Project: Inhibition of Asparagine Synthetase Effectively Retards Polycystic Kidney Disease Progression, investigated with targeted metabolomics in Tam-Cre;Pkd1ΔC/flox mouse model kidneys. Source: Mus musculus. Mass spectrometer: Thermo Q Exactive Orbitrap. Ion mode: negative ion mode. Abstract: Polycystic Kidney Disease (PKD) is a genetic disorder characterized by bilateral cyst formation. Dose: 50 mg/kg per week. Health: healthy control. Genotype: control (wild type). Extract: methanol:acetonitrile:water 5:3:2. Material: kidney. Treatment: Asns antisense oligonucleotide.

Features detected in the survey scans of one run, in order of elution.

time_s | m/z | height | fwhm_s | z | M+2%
104 | 180.842 | 9.7e4 | 5 | - | -
104 | 460.792 | 5.9e5 | 2 | 1 | -
104 | 374.872 | 3.8e5 | 2 | 1 | -
104 | 68.014 | 2.8e5 | 12 | - | -
104 | 109.041 | 1.9e5 | 8 | - | -
104 | 99.020 | 1.4e5 | 2 | - | -
104 | 95.025 | 1.1e5 | 29 | - | -
104 | 178.844 | 1.0e5 | 4 | - | -
104 | 156.991 | 8.5e4 | 9 | - | -
104 | 267.036 | 7.8e4 | 2 | - | -
104 | 91.030 | 7.3e4 | 8 | - | -
104 | 82.030 | 7.0e4 | 55 | - | -
104 | 172.994 | 6.2e4 | 10 | 1 | -
104 | 74.025 | 3.5e5 | 14 | - | -
104 | 201.026 | 3.1e5 | 16 | - | -
104 | 97.041 | 2.4e5 | 12 | - | -
104 | 177.968 | 2.4e5 | 25 | - | -
104 | 86.025 | 2.0e5 | 8 | - | -
104 | 69.009 | 1.2e5 | 7 | - | -
104 | 556.722 | 9.9e4 | 1 | - | -
104 | 558.720 | 8.7e4 | 2 | 1 | 45
104 | 124.052 | 6.8e4 | 12 | - | -
104 | 187.010 | 2.0e5 | 16 | - | -
105 | 221.958 | 2.3e5 | 59 | - | -
105 | 174.955 | 1.3e5 | 11 | - | -
105 | 176.970 | 6.7e4 | 59 | - | -
105 | 199.997 | 4.0e5 | 1 | 2 | -
105 | 172.098 | 2.3e5 | 1 | - | -
105 | 220.960 | 1.9e5 | 61 | - | -
105 | 165.019 | 7.3e4 | 1 | - | -
105 | 176.950 | 5.4e4 | 62 | - | -
106 | 217.003 | 4.0e5 | 13 | 1 | -
106 | 202.987 | 2.2e5 | 12 | 1 | -
106 | 174.059 | 1.9e5 | 1 | 1 | -
106 | 192.067 | 1.2e5 | 1 | - | -
106 | 222.956 | 7.8e4 | 59 | - | -
106 | 238.913 | 1.0e5 | 5 | - | -
106 | 100.934 | 1.0e5 | 7 | - | -
106 | 297.098 | 4.3e5 | 1 | - | -
106 | 231.081 | 1.1e5 | 1 | - | -
106 | 263.140 | 8.4e4 | 1 | - | -
106 | 447.093 | 8.2e4 | 1 | - | -
106 | 188.972 | 8.2e4 | 8 | - | -
106 | 160.939 | 5.9e4 | 7 | - | -
106 | 204.067 | 5.9e5 | 1 | - | -
106 | 243.171 | 2.1e5 | 1 | 1 | -
106 | 261.134 | 2.1e5 | 1 | - | -
106 | 365.233 | 8.6e4 | 3 | - | -
107 | 216.124 | 1.2e5 | 1 | - | -
107 | 207.012 | 2.2e5 | 1 | - | -
107 | 357.141 | 1.8e5 | 2 | 1 | -
107 | 377.197 | 1.2e5 | 1 | - | -
107 | 179.065 | 8.4e4 | 2 | - | -
107 | 171.048 | 6.3e4 | 2 | - | -
107 | 360.239 | 6.0e4 | 1 | - | -
107 | 464.100 | 5.7e4 | 1 | - | -
107 | 106.041 | 3.5e5 | 4 | - | -
107 | 157.087 | 1.5e5 | 9 | - | -
107 | 183.103 | 7.4e4 | 5 | - | -
107 | 110.036 | 6.1e4 | 55 | - | -
107 | 320.151 | 5.6e4 | 2 | - | -
107 | 393.139 | 5.4e4 | 1 | - | -
107 | 575.271 | 5.3e4 | 1 | - | -
107 | 168.989 | 4.9e5 | 1 | - | -
107 | 371.157 | 3.8e5 | 2 | 1 | 10
107 | 215.129 | 3.3e5 | 2 | 1 | -
107 | 212.979 | 3.3e5 | 1 | - | -
107 | 277.156 | 3.0e5 | 1 | - | -
107 | 333.008 | 2.2e5 | 1 | - | -
107 | 186.073 | 1.8e5 | 2 | 2 | -
107 | 287.150 | 1.6e5 | 1 | - | -
107 | 193.080 | 1.4e5 | 2 | - | -
107 | 159.103 | 9.6e4 | 2 | - | -
107 | 215.083 | 9.3e4 | 1 | - | -
107 | 446.197 | 6.8e4 | 1 | - | -
107 | 231.124 | 6.0e4 | 2 | - | -
108 | 342.088 | 5.3e5 | 1 | - | -
108 | 296.082 | 3.4e5 | 1 | - | -
108 | 385.172 | 3.1e5 | 2 | 1 | 11
108 | 537.234 | 2.4e5 | 1 | - | -
108 | 358.723 | 2.3e5 | 1 | - | -
108 | 251.969 | 2.2e5 | 1 | - | -
108 | 364.717 | 2.1e5 | 1 | - | -
108 | 134.047 | 1.7e5 | 1 | - | -
108 | 459.618 | 1.6e5 | 1 | - | -
108 | 270.117 | 1.4e5 | 1 | - | -
108 | 424.928 | 1.2e5 | 1 | - | -
108 | 200.088 | 1.2e5 | 1 | - | -
108 | 337.039 | 8.8e4 | 1 | - | -
108 | 410.912 | 7.9e4 | 1 | - | -
108 | 275.150 | 6.7e4 | 2 | - | -
108 | 403.197 | 6.5e4 | 2 | - | -
108 | 426.926 | 5.4e4 | 1 | - | -
108 | 286.166 | 5.2e4 | 1 | - | -
108 | 214.145 | 5.2e5 | 1 | 1 | -
108 | 361.202 | 3.3e5 | 1 | 1 | -
108 | 349.002 | 3.0e5 | 1 | - | -
108 | 359.186 | 2.1e5 | 1 | - | -
108 | 399.188 | 1.6e5 | 2 | - | -
108 | 381.124 | 1.3e5 | 1 | - | -
